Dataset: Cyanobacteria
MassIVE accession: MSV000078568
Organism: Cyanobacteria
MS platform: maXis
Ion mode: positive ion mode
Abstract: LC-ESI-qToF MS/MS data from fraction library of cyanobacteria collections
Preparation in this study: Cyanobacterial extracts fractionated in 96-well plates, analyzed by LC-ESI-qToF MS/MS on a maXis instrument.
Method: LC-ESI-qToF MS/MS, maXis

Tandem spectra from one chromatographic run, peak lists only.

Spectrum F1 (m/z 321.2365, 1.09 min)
135.056	9
162.976	100
163.976	21
164.974	15
165.086	9
179.912	11
180.987	37
181.987	14
198.994	11
210.889	9
237.015	9
240.989	62
242.987	10
244.985	8
273.058	10
275.924	10
290.910	9
321.240	11

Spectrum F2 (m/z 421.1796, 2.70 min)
107.084	8
153.049	11
163.079	7
179.064	9
203.106	7
263.084	9
279.115	8
291.073	9
317.135	17
345.143	10
361.165	9
363.143	12
375.137	13
401.155	8
403.171	12
405.182	9
419.169	32
421.183	100

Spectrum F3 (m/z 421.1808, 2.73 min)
205.079	7
205.119	5
233.080	6
257.152	7
263.087	6
275.082	7
287.125	6
291.123	5
317.140	12
318.141	7
364.146	6
375.144	15
401.158	7
403.170	11
404.187	6
405.188	12
419.168	44
421.183	100

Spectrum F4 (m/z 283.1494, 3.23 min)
101.004	15
127.063	7
133.101	8
134.014	8
135.113	8
139.004	8
164.069	8
172.096	9
181.118	8
193.123	7
203.105	79
204.105	26
222.077	8
228.076	8
241.103	7
245.154	9
281.173	11
283.150	100

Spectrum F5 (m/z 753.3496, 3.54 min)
121.025	7
173.011	5
191.068	9
205.084	5
231.099	8
271.130	6
285.143	13
303.120	8
325.131	8
343.151	19
355.190	8
357.206	6
371.178	8
387.168	11
388.143	6
389.193	100
390.197	15
391.205	9

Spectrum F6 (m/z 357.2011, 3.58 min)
117.069	5
121.060	3
144.060	4
158.070	3
161.128	3
177.090	4
197.128	3
259.936	3
275.105	3
277.175	3
279.120	3
279.191	5
323.200	5
339.191	4
341.211	3
355.136	4
355.186	21
357.205	100

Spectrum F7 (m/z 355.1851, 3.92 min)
103.074	33
105.071	9
106.071	9
115.055	10
129.129	10
159.120	9
175.133	22
186.099	11
188.108	9
195.064	10
201.128	9
227.050	9
243.906	12
276.116	9
321.180	16
339.194	13
353.170	27
355.186	100

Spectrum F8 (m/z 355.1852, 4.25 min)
49.050	5
95.086	5
105.067	5
113.076	5
128.064	5
129.065	5
149.096	9
163.138	7
171.020	6
225.083	10
228.118	5
243.084	5
266.128	7
271.046	5
313.193	5
338.177	7
353.175	10
355.188	100

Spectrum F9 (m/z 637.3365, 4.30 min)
135.042	7
141.044	8
177.088	10
203.106	9
204.113	12
283.784	7
285.146	32
286.149	9
302.154	7
313.175	32
314.178	13
329.060	7
331.188	100
332.190	34
333.190	10
347.155	17
365.169	7
488.160	7

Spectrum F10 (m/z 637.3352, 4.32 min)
204.110	8
206.084	8
210.993	9
221.029	8
231.098	8
244.140	11
248.079	9
258.152	12
285.145	52
285.275	8
286.152	12
313.181	17
329.134	18
331.185	100
331.244	8
332.194	15
347.148	15
602.951	8

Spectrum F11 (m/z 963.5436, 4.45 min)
205.097	11
209.048	27
227.059	38
232.070	12
235.062	11
245.067	11
249.079	16
262.081	14
267.093	31
329.144	70
330.147	16
347.151	100
348.153	31
365.162	26
419.173	15
523.262	12
539.266	17
637.341	12

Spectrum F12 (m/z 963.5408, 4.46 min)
209.050	28
227.060	15
245.071	18
267.090	25
278.080	16
322.736	13
329.142	65
338.144	15
347.153	100
348.157	20
353.168	14
365.162	27
371.156	16
499.234	17
500.243	18
539.262	17
619.322	14
637.334	22

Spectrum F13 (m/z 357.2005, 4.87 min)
105.067	8
149.057	10
177.085	7
189.085	7
190.091	8
203.030	10
229.119	40
230.122	21
269.156	11
270.160	100
271.161	23
279.197	6
287.164	9
300.031	7
311.165	8
339.163	6
355.167	6
357.203	37

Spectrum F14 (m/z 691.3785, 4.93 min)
134.866	8
183.111	7
190.106	7
229.120	15
270.157	10
279.100	7
287.163	11
303.125	13
311.162	14
312.163	9
339.162	9
343.176	8
355.183	7
357.202	100
358.207	32
374.178	7
379.187	21
387.142	11

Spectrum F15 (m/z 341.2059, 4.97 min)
140.119	5
145.103	5
147.087	5
160.120	5
210.144	6
225.164	6
259.280	5
270.270	5
283.205	5
301.118	5
302.228	5
321.153	7
323.201	22
324.240	6
325.167	5
339.038	5
339.194	74
341.209	100

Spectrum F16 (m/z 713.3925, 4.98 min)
175.073	7
251.100	15
252.107	12
292.139	18
293.148	9
303.135	8
321.135	8
339.192	10
357.170	10
358.212	10
373.169	8
379.183	100
380.189	52
381.202	8
399.214	7
535.795	7
711.382	8
713.388	8

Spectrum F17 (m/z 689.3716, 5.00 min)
270.161	8
299.160	5
311.161	26
312.167	7
315.123	6
339.165	6
339.195	9
340.198	6
355.157	8
355.182	9
357.203	100
358.205	31
359.209	5
361.184	6
373.164	9
374.170	6
379.187	17
674.285	6

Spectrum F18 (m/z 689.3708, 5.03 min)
229.118	7
270.159	4
311.162	39
312.164	12
315.126	6
328.161	9
333.141	6
339.195	18
340.195	5
355.162	5
355.173	6
357.204	100
358.207	25
359.212	3
371.142	5
373.168	10
379.185	7
689.371	3

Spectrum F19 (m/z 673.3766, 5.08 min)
180.078	8
195.122	8
205.088	7
311.165	13
323.203	9
339.195	27
340.198	26
341.209	100
342.216	25
353.148	8
355.162	20
357.207	44
363.191	10
364.197	10
369.063	9
376.224	8
534.703	7
673.377	13

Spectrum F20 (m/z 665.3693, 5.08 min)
166.062	17
204.109	18
205.120	14
235.071	11
245.124	18
289.002	10
311.160	15
312.172	12
331.138	11
333.201	29
334.208	12
339.161	13
339.194	20
345.204	12
355.165	15
357.204	100
359.208	16
373.156	14

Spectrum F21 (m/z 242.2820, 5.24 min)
111.981	4
128.057	4
131.088	4
139.945	5
146.049	5
162.973	12
180.984	4
185.025	5
185.052	7
187.086	8
189.130	4
192.101	4
196.094	5
199.040	4
200.102	5
214.104	4
223.168	6
242.284	100

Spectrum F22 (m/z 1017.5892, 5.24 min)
205.055	20
235.067	13
275.096	64
293.109	27
309.099	18
349.173	16
355.157	100
356.159	18
357.177	13
361.165	15
367.181	13
373.168	99
374.169	22
379.185	21
391.180	22
446.200	13
511.226	14
689.372	18

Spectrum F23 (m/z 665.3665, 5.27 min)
173.094	10
175.115	6
193.083	6
204.111	7
230.128	6
245.116	6
247.130	6
271.130	18
315.195	8
333.203	19
334.205	8
336.240	6
339.193	19
355.155	8
357.202	100
358.208	30
373.162	6
528.278	6

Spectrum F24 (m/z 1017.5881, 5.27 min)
235.062	25
271.088	17
275.096	44
293.104	14
309.103	15
325.146	15
331.152	14
349.173	14
355.157	100
356.161	25
373.167	48
375.181	14
381.026	13
391.172	17
551.263	15
666.377	13
671.365	19
689.374	15

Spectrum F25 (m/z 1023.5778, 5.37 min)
195.035	19
235.061	27
253.072	15
339.178	20
355.157	100
356.165	22
357.175	27
358.181	16
373.118	17
373.170	75
379.184	26
381.188	16
551.266	21
555.294	14
671.360	19
672.359	15
689.375	46
690.380	20

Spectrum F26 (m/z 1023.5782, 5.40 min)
213.046	14
253.070	17
321.111	11
337.150	14
339.157	17
355.157	100
355.208	13
356.156	16
357.171	33
361.173	28
373.167	74
374.177	26
511.211	17
551.279	15
671.357	46
673.393	12
689.374	30
690.363	16

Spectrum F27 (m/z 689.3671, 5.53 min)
191.068	26
192.072	7
195.031	6
197.101	5
231.100	14
253.152	6
271.135	7
339.191	14
341.184	7
355.155	18
357.204	100
358.207	29
359.216	15
360.216	6
373.168	8
374.178	7
379.184	6
689.373	5

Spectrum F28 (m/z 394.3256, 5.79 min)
51.972	65
132.113	66
135.079	65
143.068	76
159.046	80
162.019	65
170.978	76
188.988	63
201.047	72
205.086	69
235.064	100
297.163	65
320.114	83
329.179	70
335.106	68
355.158	92
357.327	75
392.316	90

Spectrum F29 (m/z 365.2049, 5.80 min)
113.100	10
159.096	10
161.065	9
169.060	9
170.082	10
184.963	9
193.137	12
201.047	10
231.137	10
251.117	9
265.219	12
285.020	11
289.147	10
305.117	10
325.223	9
349.216	12
363.188	13
365.207	100

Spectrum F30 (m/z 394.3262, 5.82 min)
115.060	3
123.079	4
133.097	5
149.096	4
164.113	3
180.133	4
218.907	4
228.058	3
239.081	4
259.112	4
271.026	4
286.318	4
287.127	4
314.329	4
350.893	3
353.118	4
373.170	4
394.329	100

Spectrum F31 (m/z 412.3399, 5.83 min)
109.070	9
118.976	9
158.038	10
173.019	9
193.990	9
198.050	9
203.053	9
233.120	9
239.149	10
269.175	11
275.115	12
311.129	9
334.261	12
367.218	9
398.435	9
405.663	9
409.210	9
412.340	100

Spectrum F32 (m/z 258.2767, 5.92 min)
95.088	5
109.099	7
125.094	6
128.050	6
145.038	7
149.071	6
156.005	5
159.119	6
165.062	8
171.074	6
180.074	5
190.089	6
216.056	5
225.128	5
237.084	6
256.266	13
256.300	18
258.279	100

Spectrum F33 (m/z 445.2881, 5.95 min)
107.051	9
146.105	10
159.076	11
193.037	11
213.051	10
225.077	11
321.129	9
333.156	9
359.067	10
375.229	9
397.169	10
399.177	10
404.237	11
415.227	10
416.189	9
425.346	11
442.775	9
445.289	100

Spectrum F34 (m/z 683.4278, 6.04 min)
113.062	9
147.095	9
159.091	9
185.136	12
242.051	9
257.158	9
268.095	10
301.215	10
302.213	8
315.140	8
319.234	8
360.230	9
373.238	72
374.238	24
537.232	9
551.264	9
608.295	19
683.432	100

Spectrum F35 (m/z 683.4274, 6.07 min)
91.056	12
106.075	11
133.081	10
135.117	11
166.005	10
248.139	11
303.225	13
312.043	10
331.194	10
343.229	11
345.236	11
359.219	12
371.241	10
373.235	62
374.237	36
607.291	14
681.395	12
683.437	100

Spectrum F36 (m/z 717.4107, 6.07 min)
176.080	29
217.080	16
221.047	13
231.097	18
235.106	12
257.113	20
261.102	11
295.012	12
341.203	21
357.167	13
359.216	19
363.193	26
365.211	31
383.218	100
384.221	29
385.236	21
399.184	16
717.414	19

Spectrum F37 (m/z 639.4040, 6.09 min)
50.073	8
137.103	9
163.150	8
171.035	7
194.877	8
197.115	8
201.128	10
206.101	8
228.136	8
259.205	7
289.147	8
301.142	12
301.213	8
305.214	10
414.935	7
431.128	8
637.445	8
639.410	100

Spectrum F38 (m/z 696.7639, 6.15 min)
191.068	48
217.086	10
231.099	23
253.159	14
341.208	19
345.167	11
358.208	11
359.218	100
360.226	23
361.235	13
373.231	23
381.203	13
383.223	22
384.221	13
540.647	11
616.318	9
693.395	12
696.759	21

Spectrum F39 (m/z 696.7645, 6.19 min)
191.069	98
195.030	21
196.043	12
221.150	13
239.084	12
288.130	13
333.206	24
337.240	23
341.211	18
359.220	100
360.221	38
361.236	30
373.233	21
375.186	16
383.218	33
384.221	15
694.761	20
696.764	29

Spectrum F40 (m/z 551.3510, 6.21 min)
126.062	7
171.121	5
191.068	5
220.074	6
246.049	6
291.121	5
337.131	5
339.936	7
341.152	6
355.156	10
389.252	6
390.163	6
407.071	6
465.238	9
466.250	5
491.169	5
546.852	5
551.356	100

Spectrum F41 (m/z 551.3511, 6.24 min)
159.110	3
185.075	3
186.080	3
195.139	3
218.080	3
229.105	3
243.092	3
250.055	3
253.903	3
259.115	3
301.149	3
365.168	3
379.171	3
465.244	4
492.965	3
526.998	5
549.097	3
551.353	100

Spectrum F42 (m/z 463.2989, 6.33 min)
141.063	9
156.073	6
171.063	7
173.077	6
175.112	8
188.013	6
259.208	6
265.122	8
329.187	6
333.115	7
337.164	12
348.206	6
359.169	6
377.801	6
419.272	7
424.083	6
461.287	6
463.303	100

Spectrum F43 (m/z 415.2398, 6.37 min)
109.912	45
135.116	34
144.105	41
167.076	40
171.035	40
173.017	55
187.078	45
189.089	38
193.048	36
215.148	36
256.163	40
275.246	43
305.123	44
311.210	37
337.237	99
374.373	36
413.229	100
415.240	74

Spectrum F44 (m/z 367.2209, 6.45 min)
118.102	14
143.086	16
159.113	15
160.986	16
182.954	14
183.030	15
188.099	17
205.074	15
222.095	15
225.119	16
263.064	14
287.194	16
302.209	16
327.236	25
335.171	17
347.403	15
365.206	45
367.224	100

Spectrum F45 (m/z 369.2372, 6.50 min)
95.084	6
109.101	8
147.114	8
192.112	7
242.088	6
250.064	6
273.153	6
289.276	6
300.172	6
324.322	7
335.292	7
351.226	16
352.319	25
353.245	6
354.292	7
362.196	6
367.222	50
369.239	100

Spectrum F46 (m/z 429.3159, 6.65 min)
177.881	8
221.041	9
251.114	9
273.147	9
288.120	9
290.032	10
295.166	10
299.176	8
325.218	8
331.230	9
362.132	9
383.187	11
385.211	15
390.242	8
390.297	9
426.249	9
426.371	11
429.320	100

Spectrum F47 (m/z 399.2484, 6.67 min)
135.083	2
137.099	1
138.937	1
180.107	1
280.085	1
282.128	1
283.155	1
287.165	2
298.110	1
301.070	1
311.105	1
327.178	1
331.212	1
350.002	1
357.198	1
361.289	1
397.174	1
399.252	100

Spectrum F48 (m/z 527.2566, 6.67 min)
146.926	15
191.139	10
204.948	13
207.940	10
218.963	42
220.964	38
244.124	10
246.961	80
247.968	22
248.959	100
249.964	27
294.885	10
402.902	10
407.216	17
408.224	16
467.241	20
496.806	13
527.258	28

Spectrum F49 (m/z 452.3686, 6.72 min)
137.056	4
137.094	4
151.075	5
155.094	5
192.095	4
225.161	5
235.136	4
273.107	5
313.041	4
314.836	4
325.214	4
340.365	5
373.234	4
403.216	4
421.185	5
432.935	4
446.280	4
452.370	100

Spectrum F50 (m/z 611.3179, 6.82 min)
119.084	8
121.063	5
282.077	5
311.253	9
327.227	15
354.942	5
497.187	6
525.132	5
541.276	6
542.287	7
545.220	5
568.265	6
569.274	44
570.270	14
571.285	5
607.387	5
609.392	6
611.323	100

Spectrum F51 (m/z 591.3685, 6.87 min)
147.907	1
175.030	1
189.054	1
221.156	1
248.101	3
252.200	1
275.203	1
299.182	2
314.275	1
315.118	1
315.163	100
315.359	1
316.166	22
317.173	3
332.716	1
333.173	17
334.180	5
589.390	1

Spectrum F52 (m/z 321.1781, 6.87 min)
96.087	7
98.091	5
109.101	6
134.113	4
144.904	5
161.130	5
194.128	5
204.103	5
241.203	5
278.206	5
280.212	4
285.228	5
287.191	6
291.236	5
301.211	7
319.200	7
319.226	11
321.178	100

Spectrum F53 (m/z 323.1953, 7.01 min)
155.142	8
183.118	7
193.153	7
200.975	7
201.842	7
222.198	7
233.111	7
233.260	8
262.156	8
276.158	8
281.248	7
287.234	7
309.171	8
315.167	7
321.178	100
321.241	30
321.271	7
323.198	78

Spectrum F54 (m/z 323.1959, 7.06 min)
97.106	5
129.061	6
179.074	5
243.204	5
256.979	5
261.218	7
279.226	8
289.222	5
291.114	5
292.218	5
298.818	5
302.708	5
306.244	5
315.024	5
319.348	5
321.179	47
321.240	5
323.197	100

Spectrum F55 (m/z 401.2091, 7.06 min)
130.074	5
183.119	6
211.109	5
217.043	5
249.146	5
316.169	5
318.204	6
319.185	6
321.166	6
323.033	6
323.197	17
324.201	8
342.138	5
382.383	5
389.161	5
399.247	23
399.304	7
401.213	100

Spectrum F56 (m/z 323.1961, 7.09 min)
95.090	21
131.086	14
143.084	18
168.057	16
197.079	16
213.088	17
213.193	16
241.008	13
242.026	14
251.205	18
287.140	15
293.243	15
305.250	19
321.104	13
321.180	88
321.242	22
321.329	14
323.199	100

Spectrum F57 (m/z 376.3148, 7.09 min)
122.964	7
147.078	8
159.116	8
186.862	9
199.767	7
201.159	9
246.083	9
261.939	8
266.900	8
280.062	7
285.228	8
289.130	8
291.162	19
297.186	8
309.171	12
312.190	7
330.138	8
376.319	100

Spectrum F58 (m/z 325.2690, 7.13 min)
119.085	3
143.085	3
161.083	2
161.131	2
171.033	3
189.169	3
190.131	3
191.098	3
243.844	3
245.740	3
271.712	3
282.733	3
311.905	3
315.158	4
321.169	3
323.198	8
323.250	4
325.271	100

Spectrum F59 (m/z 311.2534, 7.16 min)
71.949	5
96.126	4
125.096	4
127.148	4
140.152	4
188.122	4
213.059	5
240.171	4
241.154	4
259.169	4
267.167	4
280.260	4
287.194	4
291.162	6
300.054	4
309.135	11
309.178	8
311.255	100

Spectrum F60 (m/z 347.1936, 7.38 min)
119.085	4
120.083	4
131.080	8
147.085	4
147.119	4
161.133	4
215.104	6
227.091	5
246.164	5
281.192	4
286.217	5
299.243	4
304.227	8
326.220	4
344.247	4
345.172	10
345.252	9
347.195	100

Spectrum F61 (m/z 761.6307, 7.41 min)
206.070	2
235.136	2
250.180	2
262.177	55
263.180	8
264.184	2
279.037	2
297.234	2
303.224	2
325.150	2
341.178	2
374.301	4
375.303	3
390.299	3
392.313	100
393.314	25
394.321	4
395.308	2

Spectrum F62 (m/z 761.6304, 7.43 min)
63.061	6
175.152	5
207.137	6
226.127	5
237.201	6
241.166	5
262.175	75
263.177	11
302.072	5
303.226	8
341.177	39
342.177	10
347.193	6
374.302	6
389.250	5
392.312	100
393.316	25
401.260	12

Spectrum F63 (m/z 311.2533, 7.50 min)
168.099	5
170.123	5
229.219	8
249.187	5
257.194	6
266.196	12
267.162	10
267.196	5
268.157	6
274.098	5
275.205	9
277.211	5
277.702	5
284.211	6
285.173	22
303.186	16
303.230	5
311.255	100

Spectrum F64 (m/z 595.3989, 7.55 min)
77.063	9
145.101	8
157.815	10
269.126	10
286.157	8
315.165	8
317.044	14
317.179	100
318.180	33
321.174	15
335.189	78
336.198	13
341.173	14
347.185	13
415.137	9
467.324	8
551.367	8
595.393	12

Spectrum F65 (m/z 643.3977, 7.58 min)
86.963	10
159.123	10
207.094	10
287.144	9
289.167	9
311.118	9
323.186	9
325.199	19
341.178	100
342.177	36
343.185	15
347.196	13
360.222	10
393.674	9
418.689	9
487.294	9
640.510	10
641.388	16

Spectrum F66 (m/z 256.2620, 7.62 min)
95.086	4
106.075	4
121.929	3
171.118	5
178.993	3
181.077	3
187.808	3
195.910	5
202.990	3
206.215	4
216.932	4
228.064	3
231.016	3
238.905	3
241.045	3
241.939	3
245.119	3
256.264	100

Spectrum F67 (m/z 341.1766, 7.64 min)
107.096	7
128.950	7
131.981	7
148.130	7
153.054	7
159.124	7
171.038	7
189.126	7
201.976	8
204.980	8
300.931	7
301.223	9
316.205	7
318.168	7
325.258	11
326.347	8
339.288	100
341.177	73

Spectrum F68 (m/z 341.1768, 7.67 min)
104.999	8
151.149	9
153.101	7
162.148	8
163.077	9
187.934	9
203.129	9
206.925	8
211.068	8
272.950	8
273.178	20
299.159	7
301.216	9
317.187	8
323.144	7
339.122	8
339.289	100
341.178	34

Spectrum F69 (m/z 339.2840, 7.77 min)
135.125	5
188.945	4
195.145	4
197.094	4
225.069	4
237.214	4
263.171	4
282.161	4
285.192	4
292.910	4
293.181	5
296.995	4
301.214	4
311.192	8
337.104	4
337.153	5
337.285	4
339.287	100

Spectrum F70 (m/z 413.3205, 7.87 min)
99.983	7
119.017	9
201.162	7
205.054	7
205.082	8
206.937	8
219.076	8
245.089	8
246.134	8
299.197	8
334.858	7
361.996	8
362.447	7
367.195	23
368.193	18
376.318	13
411.399	7
413.322	100

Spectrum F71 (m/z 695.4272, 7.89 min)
105.079	5
109.105	5
159.020	6
212.038	5
231.069	5
231.140	5
261.810	5
262.158	5
311.187	5
311.294	5
339.283	5
357.221	7
367.194	100
368.195	40
369.201	8
371.187	12
385.205	10
413.250	6

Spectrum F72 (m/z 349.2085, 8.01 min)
132.929	3
132.961	3
149.094	3
189.043	4
197.132	4
207.128	3
211.063	3
232.170	4
235.135	4
237.137	4
269.214	3
311.034	4
313.197	3
325.169	4
342.300	3
343.184	3
347.197	4
349.211	100

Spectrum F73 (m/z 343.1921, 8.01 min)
106.075	6
153.021	6
165.023	6
177.133	7
183.035	13
184.106	7
188.157	7
197.124	7
199.110	7
223.064	7
271.102	8
282.188	6
287.241	11
306.258	6
337.204	6
341.170	9
341.204	7
343.194	100

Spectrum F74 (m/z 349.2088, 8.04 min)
129.072	6
132.083	5
141.108	5
149.132	10
153.996	4
189.138	4
192.147	5
197.988	6
214.170	4
218.906	4
270.921	5
271.118	5
288.254	5
305.250	4
329.222	5
347.186	10
347.214	5
349.211	100
